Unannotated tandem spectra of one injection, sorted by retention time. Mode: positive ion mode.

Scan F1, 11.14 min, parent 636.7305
TALL, 50-100%:
447.2547 / 505.2929 / 563.3301 / 621.3674 / 634.0325 / 634.3636 / 634.6999
MEDIUM, 15-50%:
117.0802 / 233.1521 / 251.0383 / 307.0573 / 313.1740 / 331.1776 / 389.2160 / 564.3293 / 622.3647 / 633.3621 / 635.0368

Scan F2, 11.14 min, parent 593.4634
TALL, 50-100%:
311.2319 / 339.2603
MEDIUM, 15-50%:
340.2633 / 575.4547 / 576.4572
SHORT, 0-15%:
95.0775 / 97.0932 / 109.0925 / 121.0890 / 135.1040 / 149.1187 / 219.1917 / 237.2020 / 265.2318 / 312.2363 / 313.2456 / 337.2415 / 593.4601

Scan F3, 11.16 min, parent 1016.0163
TALL, 50-100%:
931.5662 / 932.0682 / 932.5699
MEDIUM, 15-50%:
933.0732
SHORT, 0-15%:
933.5718 / 934.0757

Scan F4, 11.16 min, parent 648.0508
TALL, 50-100%:
648.0533
MEDIUM, 15-50%:
628.7089 / 629.0420 / 629.3776
SHORT, 0-15%:
175.1185 / 380.2147 / 389.2160 / 409.2391 / 409.7359 / 438.2515 / 447.2584 / 467.2689 / 496.2950 / 505.2890 / 563.3289 / 621.3679 / 629.7101 / 630.0467

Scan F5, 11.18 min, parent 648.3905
TALL, 50-100%:
648.3916
MEDIUM, 15-50%:
628.7112 / 629.0461
SHORT, 0-15%:
313.1742 / 380.2160 / 389.2208 / 409.2334 / 438.2520 / 438.7568 / 447.2590 / 467.2722 / 467.7752 / 496.2911 / 505.2939 / 563.3296 / 621.3720 / 629.3793 / 629.7126

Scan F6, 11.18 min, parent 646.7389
TALL, 50-100%:
628.7103 / 629.0460
MEDIUM, 15-50%:
380.2156 / 389.2211 / 409.2336 / 409.7355 / 438.2547 / 447.2588 / 467.2733 / 467.7747 / 496.2885 / 505.2960 / 563.3354 / 621.3717 / 629.3817 / 629.7115
SHORT, 0-15%:
351.1983 / 525.3119

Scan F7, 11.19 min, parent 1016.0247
TALL, 50-100%:
931.5716 / 932.0735 / 932.5748
MEDIUM, 15-50%:
933.0785
SHORT, 0-15%:
930.5494 / 931.0511 / 931.9113 / 933.5792 / 934.0793

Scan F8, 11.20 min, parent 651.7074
TALL, 50-100%:
648.3911 / 648.7255
MEDIUM, 15-50%:
648.0560 / 649.0597
SHORT, 0-15%:
628.7122 / 629.0446 / 629.3798 / 629.7151 / 649.3939 / 649.7286

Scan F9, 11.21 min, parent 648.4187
TALL, 50-100%:
648.4186
SHORT, 0-15%:
331.1983 / 380.2316 / 389.2380 / 409.2534 / 438.2714 / 438.7747 / 447.2768 / 467.2938 / 467.7962 / 496.3127 / 505.3145 / 525.3327 / 563.3590 / 621.3975 / 628.7383 / 629.0728 / 629.4058

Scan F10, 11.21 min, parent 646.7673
TALL, 50-100%:
380.2339 / 389.2368 / 409.2529 / 438.2717 / 447.2766 / 467.2918 / 496.3119 / 505.3159 / 563.3561 / 621.3965 / 628.7383
MEDIUM, 15-50%:
117.0866 / 313.1876 / 409.7559 / 438.7769 / 467.7932 / 525.3334 / 629.0721

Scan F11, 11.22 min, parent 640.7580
TALL, 50-100%:
438.2724 / 638.0702 / 638.4020 / 638.7375
MEDIUM, 15-50%:
351.2126 / 371.2289 / 380.2312 / 389.2379 / 409.2532 / 409.7550 / 438.7734 / 447.2763 / 467.2918 / 496.3141 / 496.8132 / 505.3173 / 525.3320 / 639.0728

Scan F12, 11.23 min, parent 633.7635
TALL, 50-100%:
630.0736 / 630.4097
MEDIUM, 15-50%:
108.0825 / 115.0701 / 117.0861 / 137.1011 / 157.1145 / 166.1215 / 175.1263 / 186.1168 / 389.2363 / 447.2775 / 505.3167 / 563.3565 / 621.3928 / 629.4025 / 629.7419 / 630.7412

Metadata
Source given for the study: food metagenome
Mass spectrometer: maXis
This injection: food category: food_source_NOS; material: Algae_dried; method: C18 reverse phase UHPLC, ESI positive, Bruker maXis impact HD; setting: solid material, frozen; extract: ethanol-water (19:1)
Title: GFOP - Food - Beverage - Data set 1
